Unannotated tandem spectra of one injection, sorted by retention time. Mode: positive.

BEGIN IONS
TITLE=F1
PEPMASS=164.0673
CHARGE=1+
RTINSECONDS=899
100.0248 100
82.0144 42
118.0352 25
123.0405 20
146.0631 9
141.0510 9
113.9638 7
140.9724 5
73.9176 3
END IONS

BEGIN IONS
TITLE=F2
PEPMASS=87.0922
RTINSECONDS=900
87.0922 100
70.0658 50
59.0610 4
76.9195 2
61.9233 2
END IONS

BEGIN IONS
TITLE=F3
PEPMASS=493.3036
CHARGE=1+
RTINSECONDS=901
183.0530 100
311.2576 29
166.0265 20
125.0001 13
216.1061 8
85.0767 7
447.2170 5
69.0705 5
121.1014 3
443.1838 3
END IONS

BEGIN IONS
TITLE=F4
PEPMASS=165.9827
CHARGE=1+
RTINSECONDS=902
142.9669 100
102.0223 20
165.9831 17
84.0119 11
125.0380 6
115.9645 5
83.9302 4
133.9387 4
113.0182 4
122.0231 4
END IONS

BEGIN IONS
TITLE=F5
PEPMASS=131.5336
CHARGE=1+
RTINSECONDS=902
88.0048 100
78.9995 23
115.9644 12
97.0101 9
111.0206 8
69.9945 3
83.1081 3
98.0547 3
END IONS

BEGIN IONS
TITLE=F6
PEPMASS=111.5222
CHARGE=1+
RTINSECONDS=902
88.0048 100
89.0025 55
78.9996 15
97.0101 10
79.9972 9
70.0658 6
98.0078 5
92.0963 2
100.0116 2
55.0138 2
END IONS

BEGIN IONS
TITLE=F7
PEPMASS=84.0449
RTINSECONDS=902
84.0450 100
56.0502 18
57.0535 6
END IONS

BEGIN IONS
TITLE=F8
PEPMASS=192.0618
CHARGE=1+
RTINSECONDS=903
128.0194 100
96.9956 32
110.0091 24
151.0352 20
150.0217 17
72.0450 16
146.0299 11
78.9853 10
123.9645 9
169.0350 8
END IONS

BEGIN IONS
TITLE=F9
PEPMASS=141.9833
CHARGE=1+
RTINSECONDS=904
118.9676 100
141.9833 19
100.9572 12
59.9309 9
100.0874 9
67.0408 5
116.8367 5
END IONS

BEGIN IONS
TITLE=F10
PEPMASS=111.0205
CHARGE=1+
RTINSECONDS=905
88.0048 100
78.9996 18
97.0101 11
87.0044 5
77.9993 4
70.0657 4
111.0205 3
98.9618 1
100.0115 1
90.0076 1
END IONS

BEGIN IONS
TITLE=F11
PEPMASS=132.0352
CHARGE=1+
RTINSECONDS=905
88.0048 100
89.0025 71
78.9996 17
97.0100 15
111.0205 14
79.9973 13
115.9643 13
98.0075 9
117.9597 8
100.0142 7
END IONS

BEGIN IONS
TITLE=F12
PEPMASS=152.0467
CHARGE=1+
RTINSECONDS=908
88.0048 100
111.0206 65
78.9995 23
97.0100 14
115.9644 13
138.9801 9
100.0144 8
133.9749 8
91.0090 4
69.9942 4
END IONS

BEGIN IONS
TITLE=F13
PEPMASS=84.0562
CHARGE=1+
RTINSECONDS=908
56.0502 100
84.0561 82
57.0536 27
57.0343 7
70.9904 5
END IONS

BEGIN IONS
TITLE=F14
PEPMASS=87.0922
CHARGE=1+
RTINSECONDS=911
87.0922 100
70.0658 54
59.0610 3
74.9841 2
END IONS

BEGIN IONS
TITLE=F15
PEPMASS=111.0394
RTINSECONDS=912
88.0048 100
78.9996 28
97.0099 6
70.0657 6
66.0015 2
72.8984 2
54.0571 2
64.0818 2
79.0573 2
END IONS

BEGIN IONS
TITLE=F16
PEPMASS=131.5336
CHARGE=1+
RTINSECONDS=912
88.0047 100
78.9995 21
115.9643 14
97.0098 9
111.0208 5
105.8623 3
54.0255 3
END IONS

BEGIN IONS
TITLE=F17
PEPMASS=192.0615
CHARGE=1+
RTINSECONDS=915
128.0195 100
96.9956 46
110.0091 38
151.0354 22
72.0451 18
123.9646 17
150.0217 16
78.9851 15
146.0297 14
82.0144 6
END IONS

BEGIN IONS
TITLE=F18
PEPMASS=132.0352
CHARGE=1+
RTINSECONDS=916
88.0048 100
89.0025 78
78.9996 31
97.0101 19
79.9973 18
115.9643 17
98.0077 12
117.9597 11
112.0186 10
111.0205 10
END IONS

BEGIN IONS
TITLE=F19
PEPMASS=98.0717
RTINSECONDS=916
57.0454 100
98.0718 63
70.0656 7
END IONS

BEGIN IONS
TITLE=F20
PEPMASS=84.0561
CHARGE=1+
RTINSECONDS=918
84.0562 100
56.0502 93
57.0535 43
60.0467 5
END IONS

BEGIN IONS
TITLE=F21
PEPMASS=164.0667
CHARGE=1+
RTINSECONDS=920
100.0248 100
82.0144 41
118.0350 30
123.0404 28
146.0630 16
113.9638 14
141.0507 12
52.8963 5
94.9423 5
119.0863 4
END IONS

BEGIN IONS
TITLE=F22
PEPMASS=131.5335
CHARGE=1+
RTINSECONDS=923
88.0048 100
78.9995 23
115.9644 14
97.0101 11
111.0205 7
69.9942 4
116.9721 3
78.9666 2
67.9168 2
98.8751 2
END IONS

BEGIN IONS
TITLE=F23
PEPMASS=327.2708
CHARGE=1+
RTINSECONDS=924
95.0164 100
327.2708 96
77.0059 59
118.0321 17
309.2604 7
109.1016 4
117.0367 4
69.0703 4
83.0860 4
81.0703 4
END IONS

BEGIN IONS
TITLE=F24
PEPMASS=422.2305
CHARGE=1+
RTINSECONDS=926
365.1986 100
213.0421 15
295.1205 15
217.0369 14
199.0265 13
181.0524 13
406.2236 12
216.8351 12
189.0057 10
363.1825 10
END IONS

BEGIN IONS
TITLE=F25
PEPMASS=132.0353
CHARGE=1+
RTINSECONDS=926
88.0048 100
89.0025 59
97.0100 19
78.9995 19
115.9644 16
79.9972 10
111.0206 9
117.9597 8
112.0181 8
100.0143 8
END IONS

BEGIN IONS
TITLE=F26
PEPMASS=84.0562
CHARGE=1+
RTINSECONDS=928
84.0561 100
56.0502 89
57.0536 47
54.9218 6
67.9205 6
END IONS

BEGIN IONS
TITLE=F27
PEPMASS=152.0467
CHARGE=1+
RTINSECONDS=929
88.0048 100
111.0206 72
78.9995 20
97.0100 13
115.9644 13
133.9748 9
138.9801 9
100.0144 8
69.9941 3
91.0092 3
END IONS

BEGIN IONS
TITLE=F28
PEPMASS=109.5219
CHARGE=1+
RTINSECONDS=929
77.9994 100
87.0046 91
89.0089 3
86.0069 3
72.9378 2
74.9982 2
69.0454 2
98.0141 2
90.0087 1
68.0500 1
END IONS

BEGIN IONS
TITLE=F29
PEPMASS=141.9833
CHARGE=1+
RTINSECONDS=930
118.9677 100
141.9831 23
59.9308 16
100.9570 12
96.8916 6
52.0137 5
89.1072 5
62.0036 5
92.8578 5
75.9823 5
END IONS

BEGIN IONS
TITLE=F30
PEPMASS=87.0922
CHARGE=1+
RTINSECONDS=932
87.0922 100
70.0658 54
59.0610 2
67.0978 1
END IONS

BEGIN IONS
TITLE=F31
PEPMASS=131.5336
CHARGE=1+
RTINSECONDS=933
88.0048 100
78.9995 23
115.9642 16
111.0205 12
97.0098 10
69.9944 4
60.0006 3
116.9725 3
END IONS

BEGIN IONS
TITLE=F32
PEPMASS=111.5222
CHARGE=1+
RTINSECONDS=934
88.0048 100
89.0026 58
78.9995 21
70.0658 18
79.9972 15
97.0099 9
98.0078 6
91.0066 6
75.9110 3
62.9516 3
END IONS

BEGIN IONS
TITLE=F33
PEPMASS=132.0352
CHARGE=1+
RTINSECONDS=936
88.0049 100
89.0026 64
78.9997 16
115.9643 12
117.9597 12
79.9973 11
111.0205 11
112.0184 10
97.0101 7
116.9720 6
END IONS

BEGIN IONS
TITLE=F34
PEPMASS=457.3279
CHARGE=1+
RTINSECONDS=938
457.3283 100
215.7825 10
215.7954 4
421.0404 4
387.9284 3
59.9078 3
426.8172 3
96.8637 3
155.0306 3
329.9652 3
END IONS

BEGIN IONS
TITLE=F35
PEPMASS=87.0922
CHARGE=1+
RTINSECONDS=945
87.0922 100
70.0658 56
59.0611 4
76.9322 1
END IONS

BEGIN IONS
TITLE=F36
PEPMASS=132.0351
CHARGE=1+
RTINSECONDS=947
88.0048 100
89.0026 69
78.9995 18
115.9645 16
97.0101 12
79.9972 11
98.0078 11
111.0208 10
100.0145 10
112.0184 10
END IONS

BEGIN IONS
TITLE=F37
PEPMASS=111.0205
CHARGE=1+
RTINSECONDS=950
88.0049 100
78.9997 24
97.0100 11
70.0657 10
87.0044 5
77.9994 5
72.0103 4
68.0253 3
85.0694 3
END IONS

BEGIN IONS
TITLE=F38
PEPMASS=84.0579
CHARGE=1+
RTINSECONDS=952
84.0561 100
56.0502 91
57.0536 58
50.9263 5
74.0756 5
END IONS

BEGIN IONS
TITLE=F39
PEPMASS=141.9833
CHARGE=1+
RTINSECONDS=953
118.9677 100
141.9834 18
100.9572 13
59.9310 9
84.0816 6
53.0429 5
63.0036 5
END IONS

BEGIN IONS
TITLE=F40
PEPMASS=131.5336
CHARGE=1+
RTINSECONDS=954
88.0048 100
78.9996 27
115.9645 14
97.0100 9
111.0205 8
116.9720 3
97.0500 3
100.0142 3
102.9464 3
55.9140 2
END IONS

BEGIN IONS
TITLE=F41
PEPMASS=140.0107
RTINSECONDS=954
116.9722 100
98.9846 38
98.9618 12
57.9355 7
98.0717 5
122.0714 3
123.0559 3
76.9600 2
END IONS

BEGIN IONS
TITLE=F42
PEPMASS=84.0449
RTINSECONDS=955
84.0450 100
56.0502 21
57.0535 16
78.9446 1
62.9154 1
END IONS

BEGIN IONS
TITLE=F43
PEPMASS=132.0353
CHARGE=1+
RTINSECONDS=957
88.0048 100
89.0025 60
97.0100 12
78.9997 11
115.9645 11
111.0207 11
112.0185 10
98.0077 7
79.9973 7
100.0143 7
END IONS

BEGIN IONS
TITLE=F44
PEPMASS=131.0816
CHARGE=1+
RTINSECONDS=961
88.0048 100
78.9996 21
115.9644 14
111.0206 11
97.0101 8
85.0074 3
58.0345 2
END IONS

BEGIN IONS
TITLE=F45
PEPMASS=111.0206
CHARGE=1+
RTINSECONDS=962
88.0049 100
78.9996 29
70.0659 15
77.9994 6
87.0045 5
97.0099 4
END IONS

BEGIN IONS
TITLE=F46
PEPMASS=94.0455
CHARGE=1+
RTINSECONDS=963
71.0298 100
62.0245 33
94.0454 5
57.9465 3
82.0145 3
END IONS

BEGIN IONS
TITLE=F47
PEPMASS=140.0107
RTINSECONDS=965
116.9722 100
98.9846 46
98.9617 14
57.9355 13
98.0717 12
123.0555 5
122.0717 4
70.0656 4
74.0971 3
END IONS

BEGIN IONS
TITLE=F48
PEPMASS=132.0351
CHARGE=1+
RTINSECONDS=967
88.0048 100
89.0025 62
111.0205 17
78.9995 15
115.9644 15
97.0101 14
98.0077 12
79.9972 11
112.0184 11
117.9599 8
END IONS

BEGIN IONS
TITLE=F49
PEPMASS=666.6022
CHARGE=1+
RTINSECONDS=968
171.0139 100
153.0035 42
391.3060 29
643.5872 28
155.0192 22
137.0085 19
194.0302 6
121.0139 5
178.0349 4
217.7870 3
END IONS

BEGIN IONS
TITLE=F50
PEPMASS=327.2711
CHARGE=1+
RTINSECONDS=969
327.2712 100
95.0164 72
77.0059 47
118.0320 20
217.7836 8
69.0704 6
220.1390 6
211.8522 5
66.0231 5
177.1842 5
END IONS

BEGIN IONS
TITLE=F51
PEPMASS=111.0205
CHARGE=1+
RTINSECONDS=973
88.0048 100
70.0657 21
78.9995 19
97.0098 12
109.1045 6
59.9120 5
END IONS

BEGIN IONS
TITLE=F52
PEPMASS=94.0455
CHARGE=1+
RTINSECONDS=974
71.0297 100
62.0245 29
94.0454 6
END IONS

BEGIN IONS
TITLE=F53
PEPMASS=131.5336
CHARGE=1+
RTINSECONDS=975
88.0048 100
78.9995 20
115.9643 15
111.0204 12
97.0099 11
116.9720 4
100.0142 4
91.0089 3
98.9173 2
83.8878 2
END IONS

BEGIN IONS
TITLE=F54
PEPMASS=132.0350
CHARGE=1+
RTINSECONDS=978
88.0048 100
89.0025 69
111.0207 25
78.9995 15
98.0077 14
97.0099 14
115.9644 12
112.0184 11
79.9973 11
117.9598 7
END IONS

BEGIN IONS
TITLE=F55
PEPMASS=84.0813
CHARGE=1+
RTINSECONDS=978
56.0502 100
57.0536 98
84.0813 17
END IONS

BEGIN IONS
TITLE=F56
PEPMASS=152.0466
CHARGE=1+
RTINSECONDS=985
88.0048 100
111.0206 77
78.9995 20
97.0101 16
115.9644 12
138.9802 9
100.0144 8
133.9748 8
116.9722 3
69.9943 3
END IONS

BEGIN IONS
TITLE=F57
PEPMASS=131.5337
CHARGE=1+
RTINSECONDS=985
88.0048 100
78.9996 24
115.9644 14
97.0101 10
111.0206 8
116.9724 4
END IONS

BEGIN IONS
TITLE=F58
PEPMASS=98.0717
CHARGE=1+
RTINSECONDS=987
57.0455 100
98.0718 65
81.0453 7
71.0610 6
56.0502 4
END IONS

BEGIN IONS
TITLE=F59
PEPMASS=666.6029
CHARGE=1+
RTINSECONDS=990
171.0140 100
153.0035 47
643.5870 33
155.0191 32
391.3055 32
137.0084 21
194.0301 9
184.0736 8
414.3213 6
178.0356 4
END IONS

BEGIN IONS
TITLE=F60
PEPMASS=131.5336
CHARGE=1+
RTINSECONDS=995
88.0048 100
78.9998 27
115.9646 21
111.0206 12
97.0098 7
116.9719 6
89.0424 5
105.0519 4
END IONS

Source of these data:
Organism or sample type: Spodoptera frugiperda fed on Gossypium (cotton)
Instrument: Q Exactive
Preparation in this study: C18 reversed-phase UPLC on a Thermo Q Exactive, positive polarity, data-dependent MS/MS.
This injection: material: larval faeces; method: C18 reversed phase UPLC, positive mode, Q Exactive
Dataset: Massive Cotton pos gutcontent faeces
Accession: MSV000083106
